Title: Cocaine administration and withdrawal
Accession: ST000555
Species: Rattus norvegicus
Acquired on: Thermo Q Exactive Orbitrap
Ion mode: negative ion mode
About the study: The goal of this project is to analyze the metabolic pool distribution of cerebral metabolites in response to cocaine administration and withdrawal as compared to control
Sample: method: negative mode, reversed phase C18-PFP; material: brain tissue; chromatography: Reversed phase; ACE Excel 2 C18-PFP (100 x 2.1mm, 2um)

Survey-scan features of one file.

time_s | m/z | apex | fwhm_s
325 | 878.3 | 6.4e4 | 3
325 | 873.7 | 5.3e4 | 3
325 | 634.8 | 5.2e4 | 2
325 | 285.5 | 4.2e4 | 2
325 | 317.3 | 4.2e4 | 2
325 | 305.3 | 7.4e6 | 2
325 | 544.3 | 7.1e4 | 2
325 | 535.7 | 6.1e4 | 2
325 | 389.3 | 4.5e4 | 1
325 | 861.4 | 4.5e4 | 2
325 | 403.6 | 3.9e4 | 2
326 | 255.3 | 7.9e7 | 2
326 | 510.9 | 1.3e7 | 1
326 | 300.9 | 1.2e6 | 2
326 | 560.9 | 6.0e5 | 3
326 | 561.9 | 3.6e5 | 2
326 | 597.3 | 1.8e5 | 3
326 | 598.4 | 1.4e5 | 2
326 | 533.4 | 5.9e4 | 2
326 | 510.0 | 2.1e6 | 2
326 | 367.6 | 1.1e5 | 2
326 | 904.6 | 6.3e4 | 2
326 | 759.5 | 5.9e4 | 3
326 | 588.0 | 5.0e4 | 2
326 | 901.1 | 4.4e4 | 3
326 | 435.3 | 4.2e4 | 2
326 | 496.9 | 4.1e4 | 2
327 | 293.3 | 1.4e5 | 2
327 | 534.7 | 9.5e4 | 3
327 | 309.5 | 4.0e4 | 2
327 | 473.3 | 1.9e6 | 2
327 | 537.0 | 6.7e5 | 2
327 | 902.4 | 6.8e4 | 5
327 | 365.3 | 4.0e4 | 3
327 | 267.3 | 3.5e5 | 2
327 | 498.3 | 3.0e5 | 2
327 | 586.7 | 1.7e5 | 2
327 | 613.2 | 1.3e5 | 2
327 | 717.7 | 5.4e4 | 4
327 | 935.1 | 4.9e4 | 2
